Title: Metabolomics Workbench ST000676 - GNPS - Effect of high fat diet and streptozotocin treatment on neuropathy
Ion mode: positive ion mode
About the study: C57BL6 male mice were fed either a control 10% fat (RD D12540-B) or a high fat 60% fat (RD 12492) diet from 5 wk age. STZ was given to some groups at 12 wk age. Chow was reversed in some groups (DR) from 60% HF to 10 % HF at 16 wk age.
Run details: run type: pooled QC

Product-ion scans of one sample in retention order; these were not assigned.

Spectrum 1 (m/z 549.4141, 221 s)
549.4146; 100
540.9057; 31
489.2522; 13
532.2820; 13
317.1064; 7
89.0594; 5
133.0853; 5
221.1387; 4
406.2458; 3
177.1097; 3

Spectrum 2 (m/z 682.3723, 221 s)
682.3747; 100
665.3472; 65
665.4547; 33
545.2554; 17
609.3909; 12
133.0637; 12
441.1920; 12
411.1735; 11
119.0843; 10
307.1190; 9

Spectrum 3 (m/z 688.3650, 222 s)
688.3741; 100
391.2895; 43
671.3444; 40
551.2877; 32
392.2914; 20
393.2929; 19
149.0230; 17
549.2650; 14
431.2314; 13
671.3228; 12

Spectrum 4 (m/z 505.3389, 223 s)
505.3447; 100
496.8853; 54
59.0622; 17
133.0909; 16
177.1123; 13
370.7395; 9
89.0587; 9
496.8560; 8
488.3580; 5
488.3830; 5

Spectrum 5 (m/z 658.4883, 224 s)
658.4918; 100
177.0909; 17
459.2668; 6
133.0641; 2

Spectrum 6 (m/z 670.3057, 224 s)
653.2839; 100
597.2184; 20
670.3068; 20
541.1522; 7

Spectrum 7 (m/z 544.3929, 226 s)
544.3889; 100
88.1131; 16
413.2705; 5
527.3306; 4
154.1213; 3
266.1805; 3
130.0973; 2
426.3416; 2
509.3434; 2
484.1718; 2

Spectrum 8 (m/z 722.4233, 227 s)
722.4179; 100
413.2658; 10
532.2816; 5
705.4745; 4
88.1112; 2
332.3012; 2
607.5520; 1
335.2520; 1
705.4030; 1
213.1252; 1

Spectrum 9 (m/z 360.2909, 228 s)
163.0750; 100
360.2931; 73
301.1427; 37
343.1525; 20
105.0347; 15
325.2178; 14
105.0723; 8
131.0833; 7
145.1037; 6
311.2348; 6

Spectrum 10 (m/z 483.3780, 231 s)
483.3738; 100
474.8665; 40
133.0831; 12
59.0622; 6
177.1136; 6
89.0568; 4
88.1172; 4
353.2056; 4
155.0979; 4
466.3528; 3

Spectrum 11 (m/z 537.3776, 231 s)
385.2951; 100
403.3050; 81
537.3761; 57
496.3111; 24
129.0542; 16
239.2467; 15
83.0557; 11
519.3634; 5
147.0663; 4

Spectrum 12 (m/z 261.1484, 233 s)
98.9754; 100
158.9969; 80
159.0357; 31
160.0063; 26
219.1163; 24
160.0302; 21
99.9824; 12
141.0117; 10
141.0003; 9
99.9732; 6
